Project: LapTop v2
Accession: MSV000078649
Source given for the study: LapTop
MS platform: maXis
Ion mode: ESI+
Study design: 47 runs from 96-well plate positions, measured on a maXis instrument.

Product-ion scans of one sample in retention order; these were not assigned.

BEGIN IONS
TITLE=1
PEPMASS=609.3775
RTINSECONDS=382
95.0883 105
105.0698 71
112.1250 81
125.0217 69
131.0924 90
143.1115 80
155.1097 92
157.1010 106
189.1064 100
221.1538 109
275.1661 122
307.1534 133
311.2577 198
325.1971 844
326.1998 114
365.2544 77
446.2639 77
463.3453 72
606.3718 217
606.4169 144
607.3233 999
607.3930 190
END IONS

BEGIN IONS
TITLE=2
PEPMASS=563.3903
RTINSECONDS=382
125.0951 258
211.1176 175
221.1203 156
234.9592 167
249.1460 313
255.7620 154
261.1096 357
264.2033 154
267.1191 216
293.1686 206
319.2265 449
325.1976 793
326.2016 201
353.2676 313
375.2478 289
376.2574 164
383.3293 328
384.3395 308
445.2814 206
447.2937 214
561.3425 999
561.4156 222
END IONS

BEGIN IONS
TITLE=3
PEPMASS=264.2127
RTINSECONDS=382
69.0938 90
106.1160 131
108.0813 165
120.0440 999
121.0492 131
137.0187 165
137.0474 575
137.9817 55
138.0542 224
139.0513 113
141.0705 81
152.0731 427
153.0744 134
159.1225 142
164.1408 110
174.0671 119
177.0841 136
188.0754 160
227.1578 119
END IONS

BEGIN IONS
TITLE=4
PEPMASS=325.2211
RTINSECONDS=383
82.9921 571
97.0725 728
99.0437 785
107.0460 685
110.9741 599
111.0139 571
116.9817 514
118.0769 799
139.0771 799
141.0682 557
147.1215 599
163.0344 485
170.1021 542
184.1634 685
197.9849 557
259.2371 514
269.1439 999
275.7406 713
279.1855 485
280.1066 742
293.0904 500
310.0724 514
END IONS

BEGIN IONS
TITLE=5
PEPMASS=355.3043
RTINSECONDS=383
95.0863 666
106.0484 647
115.0881 999
149.1327 814
173.0952 703
181.0573 666
195.0606 573
197.1296 592
201.0803 869
221.1913 537
227.0590 888
233.8602 666
237.1131 610
239.2276 888
246.8599 925
253.2400 906
268.2209 629
284.1348 832
292.1719 666
303.2748 740
311.2500 592
324.3875 684
END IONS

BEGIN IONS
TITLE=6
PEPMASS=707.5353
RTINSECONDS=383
125.0929 274
135.0797 274
159.1169 365
163.1080 312
171.1029 304
193.1196 327
221.1617 296
325.2039 562
355.2829 722
356.2729 285
365.1364 346
403.2874 277
405.2602 300
407.2710 342
408.2862 293
463.2994 285
547.3651 464
551.3551 258
651.4086 277
704.4567 403
705.4184 923
705.4438 999
END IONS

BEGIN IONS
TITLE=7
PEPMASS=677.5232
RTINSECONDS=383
109.1003 318
125.0906 257
133.1046 229
152.0709 243
153.0952 363
184.0746 527
191.1108 394
206.1138 270
295.1502 260
325.1985 999
363.2203 253
367.2021 291
376.2416 969
409.1726 236
419.2348 236
447.3022 250
661.4720 260
674.4159 287
674.4566 236
675.4105 886
675.4463 373
675.4586 527
END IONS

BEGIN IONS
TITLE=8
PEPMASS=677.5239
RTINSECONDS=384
125.0001 430
130.0859 372
154.1007 395
171.1010 517
171.1164 447
184.0735 848
199.0635 389
293.2095 366
325.1977 900
326.1986 436
333.2044 360
337.0988 407
361.1939 354
375.2141 389
376.2487 633
417.2724 372
421.3534 407
531.3658 383
561.3489 395
619.4183 436
675.3963 836
675.4532 999
END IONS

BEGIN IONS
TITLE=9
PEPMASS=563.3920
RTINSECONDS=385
76.9521 276
109.0647 280
109.1030 344
125.0920 384
131.0733 280
145.1034 330
153.0509 379
187.1466 315
265.1357 453
267.1166 408
285.1345 330
319.2269 719
325.1934 335
350.1735 285
375.2488 630
377.2261 330
389.2602 320
404.2318 285
447.2619 276
543.3190 315
560.3551 364
561.3467 999
END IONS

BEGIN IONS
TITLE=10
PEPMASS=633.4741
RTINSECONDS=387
50.9737 260
119.0822 365
179.1036 337
203.0471 252
260.1695 240
297.2960 248
317.1674 544
319.1933 345
321.2421 337
333.1675 345
335.1373 248
335.1849 378
339.2434 341
355.2824 430
419.2375 361
475.3126 280
613.4252 349
617.3964 288
630.2516 321
630.3450 317
630.3979 398
631.4293 999
END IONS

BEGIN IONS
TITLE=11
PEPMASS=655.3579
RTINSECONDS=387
133.0990 283
135.0857 260
153.0916 344
171.1182 280
175.0179 429
181.0270 788
197.1909 333
227.0448 494
231.0790 459
233.1217 280
263.1772 253
313.1224 911
365.1369 463
366.1404 268
369.1805 999
370.2002 402
473.2921 287
487.1236 302
543.1844 318
544.1946 528
599.2489 708
653.4398 808
END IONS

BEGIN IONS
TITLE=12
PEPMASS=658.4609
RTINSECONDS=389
147.1161 452
149.1350 415
159.1174 457
171.0989 747
229.1912 505
245.1411 505
291.1773 468
299.2018 447
303.2225 457
313.1152 652
355.2941 615
365.1307 599
451.3083 447
483.3539 468
543.1954 552
600.2591 515
623.4663 421
631.9434 520
654.9214 421
655.3171 520
655.3951 999
656.3077 563
END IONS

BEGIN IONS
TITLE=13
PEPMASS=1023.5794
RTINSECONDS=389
129.0536 411
135.0496 424
322.1814 386
324.1941 417
347.2459 417
355.2339 639
361.1237 405
363.2430 392
441.2103 386
479.2910 474
545.3559 462
569.2645 405
623.2993 512
624.2988 525
677.3563 696
877.4625 690
917.5629 424
952.4623 386
1020.6313 658
1021.2872 595
1021.5786 430
1021.6255 999
END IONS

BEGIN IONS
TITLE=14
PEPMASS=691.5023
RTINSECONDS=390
105.0739 631
133.0632 666
133.1025 624
145.0991 485
147.0781 687
147.1182 603
149.0971 624
209.1105 590
221.1114 458
289.1782 901
290.2037 472
309.1521 506
347.1769 534
349.1621 548
355.2876 610
377.2109 513
465.2778 590
465.3164 506
531.3488 721
547.3590 527
688.4255 485
689.4467 999
END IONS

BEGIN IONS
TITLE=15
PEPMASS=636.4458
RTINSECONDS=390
133.1003 129
159.1301 111
231.1917 243
269.1694 124
309.2220 103
317.1717 442
318.1774 292
319.2205 124
321.2368 378
337.2266 137
340.2619 129
381.2433 104
423.3175 121
435.3261 104
617.4057 127
617.4609 112
619.3849 160
633.3277 872
633.4302 999
633.6340 176
634.3373 490
634.4297 770
END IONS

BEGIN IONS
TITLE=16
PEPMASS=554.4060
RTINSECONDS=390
101.9541 141
109.0656 152
123.0903 124
139.0795 124
159.1250 131
164.0720 120
165.0950 200
227.1285 122
241.1454 139
265.1585 122
291.2686 156
299.2778 135
318.1110 133
327.2356 190
375.2470 139
375.2976 122
427.2232 127
436.7997 129
537.3918 183
547.3778 137
551.3408 999
552.3426 483
END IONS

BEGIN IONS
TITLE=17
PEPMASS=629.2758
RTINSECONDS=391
105.0361 155
107.0820 155
123.0787 159
131.0853 181
145.1000 166
157.1014 145
159.1151 161
173.1375 181
193.0854 153
227.1389 206
261.1091 999
262.1126 162
287.0906 206
317.1724 925
319.2276 153
333.1731 159
409.1241 620
449.1700 198
459.3007 142
507.1985 261
592.3870 155
627.3978 144
END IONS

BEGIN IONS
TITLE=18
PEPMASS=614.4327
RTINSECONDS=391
121.1011 381
135.0811 387
151.1134 381
197.1352 418
226.1280 362
227.1294 493
273.1152 362
295.1857 500
311.2518 524
346.2193 443
361.2637 487
401.1434 381
411.3397 374
437.3237 443
451.3290 537
497.3392 393
531.3776 474
532.3875 437
547.3572 518
569.3793 362
611.3762 787
611.4091 999
END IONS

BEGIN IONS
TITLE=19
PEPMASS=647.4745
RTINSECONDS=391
109.1043 236
121.1040 271
133.1017 191
135.1161 353
159.1144 260
171.1130 207
184.0846 173
193.1214 220
268.3121 189
321.2328 183
333.1375 189
347.2194 183
348.2264 170
349.2041 215
423.3193 167
505.2793 194
531.3882 247
614.8810 242
627.3734 178
627.4620 202
644.4021 181
645.4033 999
END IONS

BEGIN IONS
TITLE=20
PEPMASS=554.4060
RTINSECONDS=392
95.0844 168
107.0846 386
149.0988 202
153.0941 178
209.1167 230
209.1627 172
227.1274 282
245.1448 187
274.1514 181
281.2561 181
299.1507 184
313.2709 208
317.2038 193
339.2455 218
343.1538 178
365.3039 297
367.2800 288
374.1788 178
436.2722 175
535.3824 218
551.3381 999
552.3420 800
END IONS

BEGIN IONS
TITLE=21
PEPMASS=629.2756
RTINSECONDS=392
105.0322 212
107.0867 113
157.0822 138
185.0556 123
189.0147 116
193.1627 92
203.1752 135
261.1099 999
262.1117 230
287.0890 226
287.1551 111
307.2447 111
317.1727 230
388.2404 102
409.1263 625
410.1261 309
491.3279 108
507.1977 423
508.1924 233
626.3746 113
626.4341 105
627.4153 459
END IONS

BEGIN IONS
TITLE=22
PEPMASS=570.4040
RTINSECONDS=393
50.0254 414
135.1212 393
153.8663 448
155.0996 407
165.0873 724
177.1099 614
199.1253 420
201.1432 400
221.0818 400
256.1088 393
279.2251 490
291.1886 572
295.1707 427
301.1394 434
309.1346 400
359.2198 448
393.2960 496
473.2860 475
487.3582 475
507.3603 503
567.3756 965
568.3845 999
END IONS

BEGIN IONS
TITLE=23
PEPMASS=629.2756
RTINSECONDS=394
105.0333 103
105.0684 76
137.1351 69
161.0977 69
171.1212 86
189.0138 92
197.0932 107
237.1375 101
243.1045 136
261.1089 999
262.1113 384
263.1108 105
287.0919 166
317.1772 80
348.7459 83
385.1656 98
409.1276 819
410.1266 234
507.1970 350
508.2004 106
627.3699 106
627.4239 150
END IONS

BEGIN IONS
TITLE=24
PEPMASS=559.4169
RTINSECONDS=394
105.0728 300
149.0962 328
179.0690 254
183.1447 250
185.1307 250
225.1344 259
235.1299 277
246.0482 250
257.1504 264
266.7345 254
267.1991 254
288.1578 379
329.1756 259
331.1722 319
332.1987 351
345.2306 273
349.1211 273
363.2164 287
403.2448 328
417.2163 365
544.3902 268
557.3629 999
END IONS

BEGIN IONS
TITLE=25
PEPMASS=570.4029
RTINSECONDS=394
186.1495 374
191.9595 477
205.2098 367
233.2310 361
240.1449 438
253.1418 773
268.2436 399
277.2106 432
278.9816 412
305.1997 503
333.2833 432
369.2201 477
434.6909 367
437.2943 457
443.2862 432
482.8076 412
488.4035 477
548.6858 425
554.5098 380
567.3312 831
567.3751 960
568.3914 999
END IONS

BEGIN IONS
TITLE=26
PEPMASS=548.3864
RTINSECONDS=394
97.1038 92
155.1863 99
171.0942 168
177.1204 169
185.1315 104
227.1338 105
261.1140 100
292.2058 99
296.1964 97
311.2548 128
319.2249 104
337.3872 110
377.2776 95
455.3286 95
469.3098 118
477.3786 102
481.3021 156
506.3463 108
530.3503 102
531.3607 118
545.3388 796
546.3455 999
END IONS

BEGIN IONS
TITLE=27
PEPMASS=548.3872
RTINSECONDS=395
109.0697 124
109.0953 171
123.1190 114
125.0595 110
137.0955 116
166.1750 110
177.1194 107
227.1267 198
247.0911 107
267.1296 202
312.2595 107
416.2421 110
417.2733 154
435.3213 133
449.3081 107
511.3508 114
527.3154 110
529.3215 108
529.3689 126
545.3439 999
546.3459 834
546.4895 131
END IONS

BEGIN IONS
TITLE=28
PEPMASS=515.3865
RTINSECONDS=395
68.9848 145
109.1086 110
119.0838 193
127.0779 121
133.1039 116
159.0824 136
167.0477 132
198.1527 110
201.1254 114
225.1153 121
230.1195 119
239.1014 156
247.1286 119
257.1026 125
260.7408 127
283.2237 125
298.2672 136
339.1853 116
349.1880 130
391.2994 119
399.2139 110
513.3396 999
END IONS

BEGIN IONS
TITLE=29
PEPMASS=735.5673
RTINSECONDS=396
109.0697 164
119.0795 198
125.0928 204
155.0699 182
176.0826 251
184.0717 233
193.1192 243
227.1299 238
291.1937 185
337.1608 227
421.2119 180
437.2161 225
479.2531 166
545.3387 227
547.3682 272
549.3691 185
551.3255 177
591.3268 172
675.4575 177
731.4514 293
732.4189 301
733.4631 999
END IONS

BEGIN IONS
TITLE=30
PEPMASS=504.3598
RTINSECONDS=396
115.0475 221
147.0804 271
157.0522 199
161.0952 232
167.1093 232
233.1182 999
249.1458 203
257.1579 228
294.2096 311
302.2781 210
359.2505 232
471.3519 282
485.3319 250
495.0841 206
501.3220 384
501.3394 898
501.3715 604
501.8101 329
502.3184 377
502.3622 489
502.3738 257
502.3871 394
END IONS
